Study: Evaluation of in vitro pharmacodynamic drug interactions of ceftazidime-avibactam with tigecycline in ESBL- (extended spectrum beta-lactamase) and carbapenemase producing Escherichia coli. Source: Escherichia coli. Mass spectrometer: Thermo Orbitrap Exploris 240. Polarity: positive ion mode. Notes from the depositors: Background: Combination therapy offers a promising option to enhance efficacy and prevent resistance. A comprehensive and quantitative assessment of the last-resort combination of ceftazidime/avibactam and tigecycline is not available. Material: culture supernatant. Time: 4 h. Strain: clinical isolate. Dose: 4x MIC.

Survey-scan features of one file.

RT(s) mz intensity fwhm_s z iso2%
423 491.253 9.0e5 7 1 -
423 177.102 7.0e5 6 - -
424 279.137 6.6e6 7 1 5
424 599.339 1.5e6 13 1 -
424 146.060 6.7e5 11 - -
424 238.090 6.7e5 10 - -
424 281.161 2.1e6 8 1 -
424 509.260 1.1e6 6 1 -
424 431.250 7.7e5 13 1 -
425 378.169 4.5e6 5 1 5
425 507.245 1.5e6 18 - -
425 246.145 1.3e6 6 - -
425 267.134 1.1e6 7 - -
425 317.182 6.2e5 6 - -
425 374.192 5.5e5 6 - -
426 217.118 9.3e5 18 - -
426 310.176 7.0e5 15 1 -
426 429.234 6.5e5 5 - -
427 477.237 1.1e6 8 1 -
427 302.182 9.6e5 6 - -
427 566.293 8.3e5 7 1 -
427 339.166 8.1e5 6 1 -
427 417.180 6.9e5 6 - -
427 459.256 6.2e5 7 - -
428 104.053 2.6e6 6 - -
428 173.092 1.1e6 7 - -
428 470.261 8.6e5 6 1 -
428 334.197 6.0e5 6 - -
428 286.176 5.5e5 13 - -
429 399.235 5.3e6 6 1 -
429 272.197 4.3e6 6 1 -
429 496.287 2.0e6 8 1 12
429 358.161 1.9e6 5 1 -
429 230.092 9.4e5 11 - -
430 371.229 1.5e6 6 1 -
430 463.216 1.3e6 7 1 -
430 132.065 1.1e6 74 - -
430 489.255 1.0e6 19 - -
431 313.121 1.7e6 5 1 -
431 171.113 1.4e6 6 - -
431 356.145 9.2e5 6 - -
431 189.128 8.1e5 4 - -
431 74.060 7.2e5 31 - -
432 143.118 4.1e6 6 1 -
432 513.281 4.0e6 9 1 -
432 523.239 1.4e6 5 1 -
432 321.168 8.1e5 6 - -
432 288.119 5.3e5 6 - -
433 120.065 1.4e6 77 - -
434 557.260 5.0e6 5 1 7
434 70.064 3.4e6 6 - -
434 280.131 2.4e6 6 - -
434 219.127 1.5e6 9 - -
434 301.115 8.8e5 6 - -
434 69.784 7.7e5 5 - -
434 622.307 6.5e5 6 - -
434 660.323 5.7e5 8 1 -
435 219.141 1.4e6 9 - -
435 219.138 1.3e6 7 - -
435 219.127 1.1e6 7 - -
435 219.125 6.7e5 8 - -
435 60.043 6.7e5 10 - -
435 345.129 6.4e5 6 - -
435 60.044 5.7e5 6 - -
436 568.297 1.2e6 7 1 -
436 607.308 7.9e5 4 1 -
436 447.245 5.0e6 6 1 -
436 571.417 2.6e6 8 1 -
436 692.360 2.4e6 5 1 -
436 90.055 1.8e6 35 - -
436 527.282 1.3e6 24 - -
436 71.068 9.2e5 18 - -
436 475.239 8.1e5 5 - -
436 350.174 6.1e5 9 - -
437 329.182 6.3e6 6 1 -
437 260.160 1.5e6 6 - -
437 360.154 8.3e5 7 - -
438 626.350 5.2e6 5 1 5
438 251.114 1.3e6 6 - -
438 400.219 1.3e6 12 1 -
438 305.113 9.9e5 7 - -
438 276.134 8.7e5 4 - -
438 827.460 7.5e5 4 - -
438 594.360 7.4e5 7 1 -
438 746.455 5.6e5 8 1 -
438 146.081 5.3e5 15 - -
439 452.190 2.7e6 6 1 -
439 795.471 1.7e6 5 1 -
439 404.227 1.3e6 5 - -
439 69.070 1.2e6 6 - -
439 285.101 1.0e6 8 - -
439 291.155 8.4e5 6 - -
439 383.241 7.7e5 7 - -
440 272.197 3.7e6 7 1 -
440 338.171 2.9e6 6 - -
440 613.366 1.9e6 5 1 -
440 302.171 1.3e6 9 - -
440 304.169 1.0e6 6 - -
440 468.281 9.3e5 14 - -
440 498.138 7.4e5 5 - -
440 358.208 6.6e5 7 - -
441 283.126 2.5e6 7 1 -
441 410.203 2.4e6 5 1 -
441 428.214 2.2e6 6 1 -
441 173.092 1.4e6 6 - -
441 385.219 1.3e6 5 - -
441 225.123 1.1e6 8 - -
441 175.090 1.0e6 6 - -
441 373.208 8.5e5 7 - -
441 274.176 7.9e5 10 - -
441 303.202 7.3e5 7 - -
441 244.131 6.0e5 6 - -
441 127.086 6.0e5 6 - -
442 331.208 8.8e5 7 - -
442 353.182 6.9e5 11 - -
443 409.172 3.8e6 11 1 -
443 197.128 3.3e6 7 1 -
443 330.060 3.1e6 5 1 -
443 471.256 2.7e6 14 1 12
443 357.213 1.2e6 14 - -
443 365.182 9.2e5 7 - -
443 612.334 8.6e5 15 1 -
444 594.312 9.0e5 5 - -
444 500.355 8.3e5 7 1 -
444 461.260 5.7e5 11 - -
445 526.323 2.4e6 11 1 -
445 404.179 1.1e6 6 1 -
445 493.238 8.2e5 13 - -
445 242.150 7.1e5 7 - -
446 214.127 5.4e6 31 - -
446 460.313 5.3e6 5 1 -
446 401.287 2.6e6 7 - -
446 371.229 2.2e6 6 1 -
446 440.214 1.6e6 5 1 -
446 387.140 1.4e6 5 - -
446 74.060 1.3e6 4 - -
446 502.287 1.1e6 4 - -
446 475.239 8.3e5 7 1 -
446 452.213 5.8e5 9 - -
446 332.181 5.6e5 10 - -
446 550.308 5.4e5 7 - -
447 312.153 2.6e6 4 1 -
447 299.100 2.3e6 4 1 -
447 313.121 1.5e6 5 1 -
447 143.081 1.4e6 7 - -
447 454.302 1.0e6 14 1 -
447 356.218 6.6e5 7 - -
447 570.324 5.4e5 5 - -
448 183.113 4.8e6 4 1 -
448 581.329 4.5e6 4 1 -
448 376.127 2.8e6 4 1 -
448 509.212 2.7e6 5 1 -
448 400.208 2.6e6 7 1 -
448 489.303 1.7e6 5 - -
448 241.116 1.3e6 4 - -
448 373.281 9.9e5 11 - -
448 271.153 9.7e5 5 - -
448 425.179 9.1e5 4 - -
448 565.237 8.7e5 4 - -
448 650.290 8.7e5 7 - -
448 154.086 6.8e5 26 - -
448 438.175 6.6e5 3 - -
448 396.164 6.2e5 3 - -
448 420.201 5.8e5 3 - -
449 452.190 4.6e6 6 1 7
449 433.219 1.9e6 6 1 -
449 219.127 8.6e5 6 - -
449 221.138 8.6e5 7 - -
449 219.141 7.9e5 7 - -
449 220.131 7.7e5 6 - -
449 291.074 7.4e5 5 - -
449 351.077 7.3e5 4 - -
449 275.139 6.0e5 5 - -
450 513.172 4.2e6 4 - -
450 622.165 2.2e6 3 - -
450 366.083 2.2e6 4 - -
450 346.197 2.1e6 7 1 -
450 483.162 1.2e6 4 - -
450 383.100 7.3e5 6 1 -
450 293.163 6.7e5 5 - -
450 507.211 6.6e5 4 - -
450 384.153 6.4e5 6 - -
451 295.045 7.0e6 4 1 13
451 265.035 1.2e6 4 - -
451 490.146 8.4e5 6 1 -
451 136.076 7.0e6 11 1 -
451 323.057 3.3e6 6 1 7
451 188.101 2.1e6 11 - -
451 147.044 1.8e6 10 1 -
451 123.044 1.6e6 11 1 -
451 119.049 1.0e6 10 - -
451 514.075 7.0e5 5 1 -
451 171.075 6.6e5 11 - -
451 714.191 6.1e5 4 - -
451 352.138 5.8e5 5 - -
452 420.153 4.4e6 7 1 6
452 333.085 2.2e6 5 1 -
452 440.166 1.5e6 5 1 -
452 284.101 1.2e6 5 - -
452 210.064 7.8e5 4 - -
